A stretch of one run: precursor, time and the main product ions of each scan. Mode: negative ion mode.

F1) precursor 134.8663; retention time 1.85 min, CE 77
peak 42.0463 1
peak 99.9259 3
peak 134.8656 100

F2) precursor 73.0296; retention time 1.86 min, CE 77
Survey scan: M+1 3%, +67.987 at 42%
peak 59.9146 1
peak 73.0296 100

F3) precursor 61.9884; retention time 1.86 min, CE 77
peak 45.9935 8
peak 61.9884 100

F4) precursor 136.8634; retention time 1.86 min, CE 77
peak 42.9733 2
peak 59.0140 4
peak 99.9256 3
peak 136.8630 100

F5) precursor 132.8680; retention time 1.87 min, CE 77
peak 132.8330 1
peak 132.8681 100
peak 132.8956 1

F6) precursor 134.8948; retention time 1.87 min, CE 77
peak 41.0488 3
peak 48.9531 4
peak 99.9260 12
peak 134.8945 100

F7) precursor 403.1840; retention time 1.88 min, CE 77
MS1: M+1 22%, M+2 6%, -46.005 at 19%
peak 61.9885 100
peak 79.0979 26
peak 81.1709 25
peak 82.3177 27
peak 94.6521 27
peak 144.3757 22
peak 276.5998 26
peak 340.1885 37
peak 374.4779 24

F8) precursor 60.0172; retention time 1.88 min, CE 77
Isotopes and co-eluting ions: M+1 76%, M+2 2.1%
peak 60.0173 100

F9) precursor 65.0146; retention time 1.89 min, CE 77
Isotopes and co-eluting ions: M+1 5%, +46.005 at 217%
peak 65.0146 100

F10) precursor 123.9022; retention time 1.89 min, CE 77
peak 56.2218 6
peak 63.9478 5
peak 67.1919 5
peak 70.1156 6
peak 113.3112 5
peak 123.9022 100

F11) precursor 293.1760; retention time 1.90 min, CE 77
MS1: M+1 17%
peak 71.0140 7
peak 96.9601 3
peak 192.1157 7
peak 193.1601 3
peak 220.1470 55
peak 220.1746 2
peak 221.1549 100
peak 236.1055 72
peak 274.8817 3
peak 293.1788 5

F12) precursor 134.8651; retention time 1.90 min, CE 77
peak 46.0424 1
peak 99.9259 2
peak 134.8657 100

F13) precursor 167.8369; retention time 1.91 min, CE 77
peak 69.8816 4
peak 128.0624 4
peak 132.8681 100
peak 167.8367 12

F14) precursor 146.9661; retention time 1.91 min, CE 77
peak 45.6309 5
peak 61.9885 100
peak 62.7528 4
peak 90.3651 5
peak 104.5596 5
peak 139.6654 5

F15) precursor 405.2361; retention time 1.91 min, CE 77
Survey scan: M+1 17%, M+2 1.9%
peak 60.0185 15
peak 61.9884 100
peak 67.0931 17
peak 84.8741 15

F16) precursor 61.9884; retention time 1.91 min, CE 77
peak 45.9935 7
peak 61.9885 100

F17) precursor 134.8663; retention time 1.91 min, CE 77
peak 51.0563 1
peak 99.9258 3
peak 134.8656 100

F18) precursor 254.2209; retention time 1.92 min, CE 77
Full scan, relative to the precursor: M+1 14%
peak 66.4460 14
peak 66.5177 14
peak 69.2662 13
peak 98.4982 15
peak 99.7074 12
peak 131.6518 13
peak 194.0881 13
peak 229.0408 15
peak 248.6878 13
peak 254.2202 100

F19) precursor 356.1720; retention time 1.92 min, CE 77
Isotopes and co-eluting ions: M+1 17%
peak 59.0143 73
peak 61.9884 100
peak 145.0331 79
peak 303.2632 79
peak 340.3842 80

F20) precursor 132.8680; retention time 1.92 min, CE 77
peak 65.0147 1
peak 132.8681 100

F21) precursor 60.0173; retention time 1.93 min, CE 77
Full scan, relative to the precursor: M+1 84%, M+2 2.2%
peak 60.0173 100

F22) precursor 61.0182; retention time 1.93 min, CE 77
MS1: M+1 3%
peak 61.0182 100

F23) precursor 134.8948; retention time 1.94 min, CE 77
peak 99.9259 14
peak 134.8945 100

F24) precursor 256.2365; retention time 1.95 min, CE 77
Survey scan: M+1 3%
peak 51.1956 6
peak 51.7116 5
peak 64.2758 6
peak 194.0547 7
peak 256.2372 100

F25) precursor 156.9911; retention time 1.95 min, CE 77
peak 59.0139 100
peak 112.9229 32

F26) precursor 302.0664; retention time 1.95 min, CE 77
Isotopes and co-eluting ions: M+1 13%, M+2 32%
peak 67.3868 99
peak 68.1817 100
peak 72.6589 81
peak 82.8594 99
peak 112.0949 91
peak 146.6637 84
peak 208.4285 90
peak 291.7852 87

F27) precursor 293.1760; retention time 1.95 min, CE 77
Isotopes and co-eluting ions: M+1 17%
peak 71.0141 5
peak 96.9604 2
peak 192.1158 5
peak 193.1601 3
peak 220.1472 48
peak 221.1549 100
peak 236.0748 2
peak 236.1056 63
peak 274.8820 3
peak 293.1789 4

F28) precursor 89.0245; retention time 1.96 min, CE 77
peak 43.0191 47
peak 46.9324 17
peak 58.8952 21
peak 89.0245 100

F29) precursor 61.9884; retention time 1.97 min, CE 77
peak 45.9935 7
peak 61.9885 100

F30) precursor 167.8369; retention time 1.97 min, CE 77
peak 41.8873 3
peak 55.5089 3
peak 59.7770 3
peak 83.6384 3
peak 102.0498 3
peak 119.3794 3
peak 132.8680 100
peak 167.8369 12

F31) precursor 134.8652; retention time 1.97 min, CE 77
peak 51.0098 1
peak 69.0916 1
peak 99.9259 2
peak 134.8656 100

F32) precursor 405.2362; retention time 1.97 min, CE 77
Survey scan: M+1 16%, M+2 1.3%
peak 61.9884 100
peak 113.8557 11
peak 128.0236 10
peak 188.2089 10
peak 331.1133 10

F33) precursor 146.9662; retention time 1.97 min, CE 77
peak 46.6557 3
peak 47.6749 3
peak 58.1726 3
peak 61.9885 100
peak 62.5560 4
peak 63.9358 3
peak 95.0943 4

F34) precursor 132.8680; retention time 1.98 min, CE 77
peak 102.8850 1
peak 132.8681 100

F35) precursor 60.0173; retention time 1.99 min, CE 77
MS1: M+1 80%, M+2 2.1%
peak 60.0173 100

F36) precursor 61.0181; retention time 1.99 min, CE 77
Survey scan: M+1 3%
peak 61.0181 100

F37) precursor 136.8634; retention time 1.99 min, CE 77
peak 48.8863 2
peak 54.2184 2
peak 112.6496 3
peak 136.8630 100

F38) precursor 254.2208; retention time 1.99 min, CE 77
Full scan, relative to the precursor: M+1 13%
peak 50.4226 14
peak 55.8406 14
peak 66.7440 17
peak 196.0434 16
peak 254.2209 100

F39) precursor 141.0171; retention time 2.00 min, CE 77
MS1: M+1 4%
peak 59.0139 100

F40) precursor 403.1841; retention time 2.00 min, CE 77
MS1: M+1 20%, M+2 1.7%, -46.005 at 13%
peak 61.9885 100
peak 181.8117 14
peak 275.0975 14
peak 298.6783 18
peak 340.1898 39

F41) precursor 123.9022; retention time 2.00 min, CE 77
peak 41.0145 8
peak 52.9479 5
peak 123.9023 100

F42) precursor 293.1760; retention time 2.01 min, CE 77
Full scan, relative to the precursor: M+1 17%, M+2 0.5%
peak 71.0139 7
peak 96.9602 2
peak 192.1167 6
peak 193.1610 3
peak 218.0934 3
peak 220.1471 54
peak 221.1550 100
peak 236.1057 63
peak 249.1882 2
peak 274.8826 3
peak 293.1778 6

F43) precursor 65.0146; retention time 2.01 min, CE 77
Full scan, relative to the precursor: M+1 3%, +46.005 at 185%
peak 42.4765 2
peak 65.0146 100

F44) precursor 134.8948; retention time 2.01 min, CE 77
peak 94.0034 4
peak 99.9260 16
peak 134.8945 100

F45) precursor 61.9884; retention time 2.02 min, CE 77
peak 45.9935 7
peak 61.9885 100

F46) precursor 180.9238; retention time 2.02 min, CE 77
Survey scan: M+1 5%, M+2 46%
peak 78.0585 15
peak 83.0199 19
peak 83.0251 100
peak 92.9773 24
peak 112.9231 19
peak 180.9240 18

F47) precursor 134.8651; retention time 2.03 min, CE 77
peak 92.0256 1
peak 99.9263 3
peak 134.8657 100

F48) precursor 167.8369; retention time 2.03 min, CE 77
peak 52.2876 3
peak 60.6934 3
peak 66.6526 4
peak 89.3834 3
peak 132.8681 100
peak 136.9205 3
peak 167.8368 10

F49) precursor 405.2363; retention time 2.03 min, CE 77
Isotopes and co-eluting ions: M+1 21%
peak 61.9885 100
peak 65.6001 22
peak 104.3530 24
peak 252.4732 20
peak 291.8032 19
peak 389.5750 18

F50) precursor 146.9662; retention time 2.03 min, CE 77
peak 41.1979 3
peak 45.9935 4
peak 54.9736 3
peak 61.9885 100
peak 97.4114 3
peak 133.8024 3

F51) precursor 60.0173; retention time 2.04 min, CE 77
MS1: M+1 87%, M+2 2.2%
peak 60.0173 100

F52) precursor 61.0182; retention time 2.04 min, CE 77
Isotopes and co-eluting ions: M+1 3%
peak 61.0182 100

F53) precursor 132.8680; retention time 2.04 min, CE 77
peak 132.8681 100

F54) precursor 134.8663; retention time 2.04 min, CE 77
peak 65.9222 1
peak 99.9260 4
peak 130.9457 1
peak 134.8656 100

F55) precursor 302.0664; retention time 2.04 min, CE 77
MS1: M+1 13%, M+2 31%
peak 50.6266 78
peak 59.9465 78
peak 80.2731 77
peak 127.2777 84
peak 279.1174 100

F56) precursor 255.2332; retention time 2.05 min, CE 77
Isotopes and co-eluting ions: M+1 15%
peak 183.1393 1
peak 255.2331 100

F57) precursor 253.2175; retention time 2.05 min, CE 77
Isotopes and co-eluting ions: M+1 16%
peak 209.1557 6
peak 253.2175 100

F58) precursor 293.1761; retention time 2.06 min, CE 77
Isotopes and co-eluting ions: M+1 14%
peak 71.0138 7
peak 96.9603 3
peak 192.1165 7
peak 193.1609 3
peak 218.0955 3
peak 220.1471 49
peak 221.1549 100
peak 236.0745 2
peak 236.1056 72
peak 274.8814 5
peak 293.1787 4

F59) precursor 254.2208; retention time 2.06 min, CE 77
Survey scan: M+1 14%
peak 50.6883 12
peak 54.7279 12
peak 61.3644 11
peak 68.3157 11
peak 95.2089 19
peak 96.0936 13
peak 254.2209 100

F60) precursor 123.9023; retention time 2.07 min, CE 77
peak 52.9260 5
peak 68.9982 5
peak 81.8724 5
peak 123.9024 100

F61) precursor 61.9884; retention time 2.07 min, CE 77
peak 45.9935 7
peak 61.9885 100

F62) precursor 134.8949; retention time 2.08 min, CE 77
peak 92.0254 6
peak 99.9258 12
peak 114.0123 4
peak 134.8945 100

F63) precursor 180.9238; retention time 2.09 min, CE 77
peak 41.0146 16
peak 56.9830 12
peak 83.0253 100
peak 92.9775 16
peak 112.9229 14
peak 136.9667 14
peak 180.9242 16

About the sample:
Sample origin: Escherichia coli
MS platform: Thermo Orbitrap Exploris 240
Run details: strain: clinical isolate; dose: 4x MIC; time: 0 h; material: bacterial cell pellet
Study: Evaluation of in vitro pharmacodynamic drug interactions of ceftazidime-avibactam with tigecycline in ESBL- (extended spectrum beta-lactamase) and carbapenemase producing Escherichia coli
